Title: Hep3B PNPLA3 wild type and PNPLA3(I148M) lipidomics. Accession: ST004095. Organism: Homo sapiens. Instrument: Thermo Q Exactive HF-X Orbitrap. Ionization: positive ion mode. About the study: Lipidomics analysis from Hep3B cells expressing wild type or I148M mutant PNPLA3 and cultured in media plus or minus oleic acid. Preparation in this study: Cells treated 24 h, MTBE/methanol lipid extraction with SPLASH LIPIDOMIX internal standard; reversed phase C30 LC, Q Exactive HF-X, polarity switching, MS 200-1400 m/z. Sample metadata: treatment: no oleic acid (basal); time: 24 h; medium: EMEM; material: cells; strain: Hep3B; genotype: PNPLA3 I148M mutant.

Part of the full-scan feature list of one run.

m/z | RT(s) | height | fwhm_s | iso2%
683.6083 | 1318 | 4.3e6 | 187 | -
981.8224 | 1318 | 3.8e6 | 5 | 20
665.6548 | 1318 | 3.8e6 | 254 | -
577.5182 | 1318 | 2.7e6 | 5 | -
313.3210 | 1318 | 1.8e6 | 244 | -
1903.7588 | 1318 | 1.3e6 | 4 | -
1002.9417 | 1318 | 1.2e6 | 5 | -
969.6635 | 1318 | 1.1e6 | 5 | -
952.2461 | 1318 | 9.8e5 | 5 | -
639.5816 | 1318 | 9.1e5 | 7 | -
659.5985 | 1318 | 7.6e5 | 10 | -
903.8203 | 1318 | 7.4e5 | 4 | -
953.2371 | 1318 | 6.8e5 | 4 | -
822.7541 | 1318 | 6.7e5 | 67 | -
397.3823 | 1318 | 6.3e5 | 7 | -
240.2190 | 1318 | 4.9e5 | 4 | -
661.6123 | 1319 | 5.2e6 | 7 | 9
1310.2485 | 1319 | 2.2e6 | 11 | -
668.6166 | 1319 | 1.9e6 | 186 | -
656.6332 | 1319 | 1.4e6 | 4 | -
371.3683 | 1319 | 1.4e6 | 4 | -
1877.7410 | 1319 | 1.1e6 | 4 | -
824.7694 | 1319 | 1.1e6 | 57 | -
760.5832 | 1319 | 9.2e5 | 188 | -
877.8040 | 1319 | 8.9e5 | 113 | -
256.2633 | 1319 | 8.4e5 | 119 | -
708.6091 | 1319 | 7.4e5 | 22 | -
853.8036 | 1319 | 6.7e5 | 14 | -
468.3894 | 1319 | 6.4e5 | 133 | -
716.5511 | 1319 | 6.1e5 | 18 | -
1326.2023 | 1319 | 5.9e5 | 4 | -
1938.7866 | 1319 | 4.9e5 | 8 | -
1012.9238 | 1320 | 6.1e6 | 11 | -
1295.2337 | 1320 | 5.2e6 | 5 | 49
990.9047 | 1320 | 3.4e6 | 9 | -
551.5029 | 1320 | 2.9e6 | 4 | -
955.8080 | 1320 | 2.8e6 | 9 | 29
1935.8418 | 1320 | 1.5e6 | 5 | -
1336.2682 | 1320 | 1.3e6 | 5 | -
1278.2075 | 1320 | 9.5e5 | 5 | -
1335.2635 | 1320 | 9.2e5 | 6 | -
1300.1884 | 1320 | 8.9e5 | 4 | -
633.5807 | 1320 | 8.3e5 | 7 | -
1959.8498 | 1320 | 8.2e5 | 4 | -
1574.4852 | 1320 | 7.7e5 | 4 | -
1947.8484 | 1320 | 5.9e5 | 4 | -
420.3321 | 1320 | 4.9e5 | 41 | -
384.3468 | 1320 | 4.6e5 | 185 | -
1321.2493 | 1321 | 5.6e6 | 5 | 56
1851.7239 | 1321 | 1.0e6 | 7 | 83
1600.4991 | 1321 | 9.9e5 | 5 | -
926.5778 | 1321 | 8.3e5 | 7 | -
943.2926 | 1321 | 8.2e5 | 7 | -
935.7935 | 1321 | 8.0e5 | 4 | -
394.3526 | 1321 | 7.3e5 | 193 | -
760.6942 | 1321 | 5.7e5 | 17 | -
637.6238 | 1321 | 5.7e5 | 192 | -
927.5684 | 1321 | 5.6e5 | 5 | -
246.2425 | 1321 | 5.4e5 | 10 | -
904.8298 | 1321 | 5.2e5 | 55 | -
1347.2649 | 1322 | 1.7e6 | 6 | 53
1437.3101 | 1322 | 1.5e6 | 4 | -
1411.2960 | 1322 | 1.5e6 | 5 | 45
1689.5409 | 1322 | 9.2e5 | 4 | 69
383.3305 | 1322 | 8.0e5 | 4 | -
285.2422 | 1322 | 7.6e5 | 68 | -
1062.9440 | 1322 | 5.7e5 | 11 | -
777.6515 | 1323 | 1.4e6 | 5 | -
352.2456 | 1323 | 9.8e5 | 49 | -
605.5489 | 1323 | 8.8e5 | 7 | -
935.9707 | 1323 | 7.1e5 | 4 | -
1716.5620 | 1323 | 5.7e5 | 9 | -
803.6675 | 1323 | 5.3e5 | 4 | -
1266.1310 | 1323 | 4.8e5 | 18 | -
734.6810 | 1324 | 4.9e5 | 4 | -
607.5659 | 1325 | 1.8e6 | 5 | -
579.5346 | 1325 | 1.3e6 | 5 | -
1825.7129 | 1325 | 9.1e5 | 4 | 90
689.6412 | 1325 | 5.3e5 | 12 | -
964.8902 | 1326 | 3.3e6 | 4 | 35
635.5971 | 1326 | 3.1e6 | 6 | 10
929.7922 | 1326 | 2.1e6 | 5 | 32
902.8167 | 1326 | 8.1e5 | 107 | -
878.8142 | 1326 | 6.9e5 | 94 | -
204.0979 | 1326 | 6.6e5 | 201 | -
1799.6968 | 1326 | 6.6e5 | 4 | -
825.7728 | 1326 | 5.5e5 | 35 | -
743.6776 | 1326 | 5.3e5 | 193 | -
549.4872 | 1327 | 8.3e5 | 5 | -
1283.2330 | 1327 | 5.8e5 | 5 | -
848.7699 | 1327 | 5.7e5 | 103 | -
674.6191 | 1327 | 4.6e5 | 185 | -
1295.2344 | 1328 | 3.1e6 | 4 | 42
656.6337 | 1328 | 7.3e5 | 4 | -
523.4721 | 1328 | 6.8e5 | 4 | -
1300.1877 | 1328 | 5.9e5 | 4 | -
1024.9255 | 1328 | 5.6e5 | 15 | -
663.6384 | 1329 | 9.0e5 | 20 | -
546.2849 | 1329 | 7.3e5 | 185 | -
979.8658 | 1330 | 1.8e6 | 5 | 32
628.4992 | 1330 | 8.0e5 | 186 | -
1361.2810 | 1330 | 6.5e5 | 4 | -
1030.9359 | 1330 | 6.5e5 | 6 | -
995.8410 | 1330 | 6.0e5 | 5 | -
953.8505 | 1331 | 1.6e6 | 6 | 23
1004.9209 | 1331 | 6.2e5 | 4 | -
675.6258 | 1331 | 5.3e5 | 10 | -
1026.9402 | 1331 | 4.7e5 | 20 | -
1090.9735 | 1332 | 6.3e5 | 7 | 53
1064.9566 | 1334 | 1.5e6 | 10 | -
998.9123 | 1334 | 5.3e5 | 4 | -
1349.2818 | 1335 | 3.1e6 | 5 | 49
942.8841 | 1335 | 5.3e5 | 4 | -
371.4351 | 1335 | 4.7e5 | 4 | -
1380.2480 | 1336 | 2.7e6 | 5 | 70
1047.9833 | 1336 | 2.5e6 | 5 | 27
723.6779 | 1336 | 1.6e6 | 6 | -
243.2109 | 1336 | 1.5e6 | 5 | -
1358.2719 | 1336 | 1.1e6 | 5 | 82
679.6349 | 1336 | 8.7e5 | 33 | -
215.1795 | 1336 | 8.7e5 | 5 | -
259.2419 | 1336 | 7.2e5 | 5 | -
247.2417 | 1336 | 7.0e5 | 5 | -
918.8838 | 1336 | 5.1e5 | 10 | -
752.6907 | 1337 | 7.8e5 | 5 | -
892.8688 | 1338 | 2.3e6 | 7 | 20
1401.3127 | 1338 | 1.7e6 | 5 | 67
722.6811 | 1338 | 1.6e6 | 6 | -
619.6017 | 1338 | 5.4e5 | 7 | -
748.6966 | 1339 | 3.3e6 | 6 | 15
1036.9266 | 1339 | 2.0e6 | 6 | -
1019.8961 | 1339 | 1.7e6 | 5 | 33
1065.9611 | 1339 | 1.3e6 | 10 | -
927.8342 | 1339 | 7.8e5 | 5 | -
1070.9678 | 1339 | 6.4e5 | 5 | -
1035.8737 | 1339 | 5.1e5 | 4 | -
715.6612 | 1340 | 8.6e5 | 6 | -
438.2273 | 1340 | 5.5e5 | 179 | -
1038.9408 | 1340 | 3.3e6 | 7 | -
866.8529 | 1340 | 2.8e6 | 5 | 20
1044.9527 | 1340 | 2.1e6 | 5 | 34
1009.8554 | 1340 | 1.8e6 | 5 | 36
593.5871 | 1340 | 1.5e6 | 5 | -
1641.5422 | 1342 | 6.2e5 | 7 | 80
1427.3286 | 1342 | 2.3e6 | 5 | 64
383.3669 | 1342 | 1.5e6 | 11 | -
243.2107 | 1343 | 1.9e6 | 4 | -
259.2418 | 1343 | 1.5e6 | 4 | -
287.2731 | 1343 | 1.4e6 | 4 | -
338.3414 | 1343 | 1.3e6 | 238 | -
1021.9650 | 1343 | 1.1e6 | 4 | -
215.1794 | 1343 | 1.1e6 | 5 | -
1615.5261 | 1343 | 1.0e6 | 7 | 90
233.2262 | 1343 | 8.2e5 | 4 | -
229.1949 | 1343 | 8.1e5 | 4 | -
247.2417 | 1343 | 8.0e5 | 5 | -
203.1793 | 1343 | 7.8e5 | 4 | -
371.4341 | 1343 | 7.3e5 | 3 | -
367.2855 | 1343 | 7.0e5 | 5 | -
672.5254 | 1343 | 6.7e5 | 197 | -
509.4747 | 1343 | 6.4e5 | 26 | -
779.6674 | 1343 | 6.3e5 | 5 | -
481.4433 | 1343 | 5.8e5 | 24 | -
727.6713 | 1343 | 5.0e5 | 21 | -
386.3778 | 1343 | 4.8e5 | 4 | -
1306.2385 | 1344 | 6.7e6 | 4 | 43
1328.2178 | 1344 | 3.6e6 | 5 | 63
419.3152 | 1344 | 3.5e6 | 53 | -
1980.8357 | 1344 | 1.9e6 | 5 | -
257.2262 | 1344 | 1.5e6 | 4 | -
391.2834 | 1344 | 1.5e6 | 43 | -
313.1432 | 1344 | 1.2e6 | 96 | -
273.1847 | 1344 | 1.1e6 | 17 | -
690.6470 | 1344 | 1.1e6 | 11 | -
219.6496 | 1344 | 9.5e5 | 4 | -
273.2572 | 1344 | 7.9e5 | 4 | -
1363.2951 | 1344 | 7.5e5 | 10 | 86
217.1949 | 1344 | 6.7e5 | 4 | -
219.7610 | 1344 | 6.3e5 | 4 | -
201.1636 | 1344 | 6.3e5 | 4 | -
219.5381 | 1344 | 6.2e5 | 4 | -
313.2884 | 1344 | 6.1e5 | 4 | -
737.6962 | 1344 | 5.8e5 | 4 | -
219.2104 | 1344 | 5.3e5 | 5 | -
1344.1951 | 1344 | 4.9e5 | 4 | 86
802.7342 | 1344 | 4.8e5 | 12 | -
261.2573 | 1344 | 4.8e5 | 4 | -
521.5097 | 1344 | 4.6e5 | 6 | -
452.3945 | 1345 | 6.8e5 | 193 | -
214.3846 | 1345 | 6.1e5 | 22 | -
371.3152 | 1345 | 5.9e5 | 47 | -
403.2325 | 1345 | 5.9e5 | 23 | -
603.5344 | 1345 | 4.6e5 | 11 | -
1012.9254 | 1346 | 2.8e6 | 6 | -
716.6303 | 1346 | 5.1e5 | 42 | -
667.6612 | 1347 | 5.5e5 | 92 | -
577.5188 | 1348 | 2.0e6 | 5 | -
689.6437 | 1348 | 2.0e6 | 11 | -
1907.7908 | 1348 | 7.9e5 | 5 | 110
600.4680 | 1348 | 7.6e5 | 193 | -
954.2404 | 1348 | 6.5e5 | 6 | -
971.6979 | 1348 | 5.9e5 | 7 | -
1337.2821 | 1348 | 5.1e5 | 5 | 57
761.5871 | 1348 | 4.7e5 | 88 | -
1018.9361 | 1349 | 3.9e6 | 5 | 31
972.7173 | 1349 | 4.7e5 | 5 | -
384.3255 | 1350 | 9.3e5 | 186 | -
713.6550 | 1350 | 9.1e5 | 186 | -
739.5723 | 1350 | 5.5e5 | 25 | -
663.6284 | 1350 | 3.5e6 | 7 | -
800.7268 | 1350 | 2.3e6 | 5 | -
1028.9625 | 1350 | 1.3e6 | 6 | 55
1881.7740 | 1350 | 8.1e5 | 4 | 84
710.6818 | 1350 | 7.6e5 | 5 | -
992.9207 | 1351 | 3.4e6 | 5 | 24
957.8249 | 1351 | 2.3e6 | 6 | 29
551.5033 | 1351 | 2.0e6 | 5 | -
1855.7570 | 1351 | 6.2e5 | 4 | 74
1629.5436 | 1351 | 4.6e5 | 4 | -
1002.9429 | 1352 | 6.2e6 | 12 | 26
928.5704 | 1352 | 4.7e5 | 5 | -
826.7425 | 1353 | 1.8e6 | 4 | 19
1172.9579 | 1354 | 6.2e5 | 6 | 43
880.8703 | 1354 | 5.1e5 | 6 | -
1283.0676 | 1357 | 4.8e5 | 6 | -
998.8927 | 1358 | 7.7e5 | 7 | 86
750.7126 | 1361 | 1.5e6 | 6 | -
1483.3908 | 1361 | 4.6e5 | 4 | -
1042.9747 | 1362 | 2.9e6 | 6 | 32
981.8841 | 1362 | 1.2e6 | 6 | -
703.6543 | 1362 | 7.8e5 | 176 | -
1032.9522 | 1362 | 5.0e5 | 6 | -
986.8846 | 1362 | 4.9e5 | 35 | -
947.9142 | 1362 | 4.8e5 | 19 | -
1263.1877 | 1363 | 1.0e6 | 6 | 53
920.9000 | 1363 | 2.3e6 | 7 | 21
647.6352 | 1363 | 4.7e5 | 7 | -
955.8667 | 1364 | 7.7e5 | 6 | -
1212.9892 | 1366 | 1.4e6 | 6 | 40
1077.0170 | 1366 | 4.7e5 | 4 | -
724.6964 | 1367 | 6.5e6 | 5 | -
894.8844 | 1367 | 3.0e6 | 6 | 21
621.6192 | 1367 | 1.3e6 | 6 | -
1436.3106 | 1367 | 1.2e6 | 5 | 52
751.7115 | 1367 | 9.2e5 | 8 | -
1066.9727 | 1367 | 8.1e5 | 6 | 32
780.7227 | 1367 | 5.1e5 | 6 | -
776.7277 | 1369 | 1.1e6 | 6 | 21
1457.3751 | 1369 | 7.3e5 | 6 | 102
750.7123 | 1370 | 1.0e6 | 6 | -
1021.9124 | 1373 | 1.3e6 | 6 | 25
1040.9579 | 1373 | 5.7e5 | 6 | -
285.1308 | 1373 | 5.3e5 | 160 | -
1072.9829 | 1373 | 5.0e5 | 6 | 37
802.7424 | 1374 | 6.1e5 | 7 | -
1046.9678 | 1375 | 1.7e6 | 6 | 27
995.8975 | 1375 | 4.4e6 | 6 | 28
1011.8681 | 1375 | 1.2e6 | 6 | 39
577.5180 | 1375 | 6.3e5 | 7 | -
1379.3280 | 1377 | 2.6e6 | 5 | 55
1384.2812 | 1377 | 4.6e5 | 4 | 58
698.6809 | 1378 | 6.1e5 | 5 | -
1646.5772 | 1378 | 5.0e5 | 4 | -
969.8821 | 1379 | 4.1e6 | 6 | 19
691.6606 | 1379 | 1.1e6 | 8 | -
1030.9739 | 1379 | 6.0e5 | 14 | -
1020.9513 | 1380 | 1.7e6 | 6 | 25
986.8525 | 1380 | 7.4e5 | 4 | -
551.5035 | 1380 | 5.8e5 | 6 | -
760.6905 | 1381 | 5.9e5 | 52 | -
1031.9751 | 1384 | 5.3e5 | 16 | -
717.6119 | 1387 | 9.4e5 | 156 | -
1004.9580 | 1389 | 2.2e6 | 8 | 26
1331.2497 | 1391 | 1.7e6 | 5 | 59
1241.0208 | 1391 | 8.1e5 | 6 | 42
778.7444 | 1393 | 7.7e5 | 5 | -
948.9286 | 1393 | 4.9e5 | 8 | -
978.9420 | 1395 | 2.7e6 | 6 | 24
922.9149 | 1398 | 6.3e5 | 7 | -
1044.9895 | 1399 | 1.5e6 | 15 | 31
290.2688 | 1400 | 6.2e5 | 193 | -
1492.3716 | 1401 | 2.1e6 | 6 | 60
757.6839 | 1401 | 8.6e5 | 7 | -
1515.4410 | 1401 | 7.3e5 | 7 | -
1470.3964 | 1401 | 5.2e5 | 5 | 86
760.6745 | 1401 | 4.9e5 | 39 | -
779.7396 | 1402 | 1.2e6 | 7 | 14
1104.0456 | 1402 | 8.2e5 | 5 | 39
808.7535 | 1402 | 6.3e5 | 6 | 23
566.5697 | 1403 | 4.8e5 | 186 | -
1513.4373 | 1404 | 6.6e5 | 5 | -
1018.9733 | 1405 | 6.0e6 | 8 | 26
1281.0518 | 1405 | 2.5e6 | 6 | 45
778.7442 | 1405 | 5.6e5 | 7 | -
997.9135 | 1411 | 7.2e5 | 6 | -
369.3515 | 1417 | 3.2e6 | 7 | -
1435.3907 | 1417 | 7.6e5 | 5 | 59
766.7432 | 1420 | 4.9e5 | 6 | -
1399.3118 | 1424 | 8.6e5 | 7 | 52
271.1515 | 1426 | 1.7e6 | 159 | -
1048.0077 | 1434 | 4.6e5 | 16 | -
986.8831 | 1438 | 5.5e5 | 119 | -
1047.0047 | 1440 | 5.4e5 | 15 | -
1548.4361 | 1442 | 5.7e5 | 5 | 60
1543.4846 | 1442 | 3.6e6 | 6 | 72
780.7590 | 1442 | 3.1e6 | 6 | 17
760.6744 | 1442 | 5.7e5 | 11 | -
760.6903 | 1448 | 6.9e5 | 95 | -
1020.9874 | 1449 | 7.4e5 | 7 | 28
567.4769 | 1452 | 5.1e5 | 177 | -
343.1726 | 1452 | 4.9e5 | 185 | -
1491.4529 | 1460 | 2.9e6 | 5 | 59
754.7433 | 1460 | 7.4e5 | 7 | -
1496.4056 | 1460 | 4.8e5 | 6 | 57
369.3514 | 1461 | 6.1e6 | 7 | 4
760.6749 | 1466 | 5.3e5 | 13 | -
211.1328 | 1469 | 7.6e5 | 187 | -
369.3513 | 1486 | 5.5e5 | 12 | -
761.6967 | 1491 | 4.7e5 | 101 | -
234.0972 | 1493 | 1.2e6 | 186 | -
504.0407 | 1499 | 8.9e5 | 11 | -
441.2975 | 1500 | 4.9e5 | 183 | -
213.0870 | 1501 | 1.4e6 | 5 | -
217.1046 | 1501 | 1.2e6 | 184 | -
215.1253 | 1501 | 5.7e5 | 100 | -
226.9516 | 1502 | 4.7e6 | 5 | -
294.9391 | 1502 | 1.3e6 | 5 | -
362.9263 | 1502 | 1.2e6 | 5 | -
430.9140 | 1502 | 9.3e5 | 5 | -
498.9014 | 1502 | 6.4e5 | 4 | -
288.9221 | 1503 | 1.4e6 | 5 | -
242.9256 | 1503 | 9.5e5 | 4 | -
272.9444 | 1503 | 9.0e5 | 5 | 13
356.9095 | 1503 | 5.9e5 | 5 | -
249.1548 | 1504 | 9.4e5 | 6 | -
220.9348 | 1504 | 7.5e5 | 7 | -
265.1324 | 1504 | 5.2e5 | 14 | -
230.1239 | 1505 | 1.6e6 | 7 | 17
211.0929 | 1505 | 5.6e5 | 10 | -
261.0660 | 1508 | 5.9e5 | 4 | -
205.0749 | 1509 | 5.7e5 | 15 | -
246.1014 | 1510 | 2.7e6 | 13 | -
285.2172 | 1510 | 5.6e5 | 8 | -
227.0703 | 1512 | 4.0e6 | 15 | 1
316.0016 | 1512 | 6.4e5 | 14 | -
760.5849 | 1513 | 9.8e5 | 5 | 16
208.0394 | 1517 | 1.8e6 | 26 | -
296.9707 | 1518 | 4.6e5 | 19 | -
760.5846 | 1526 | 9.1e5 | 4 | -
732.5531 | 1526 | 8.6e5 | 4 | 25
701.6188 | 1526 | 7.2e5 | 4 | -
570.4576 | 1526 | 5.0e5 | 4 | -
526.4313 | 1526 | 4.6e5 | 7 | -
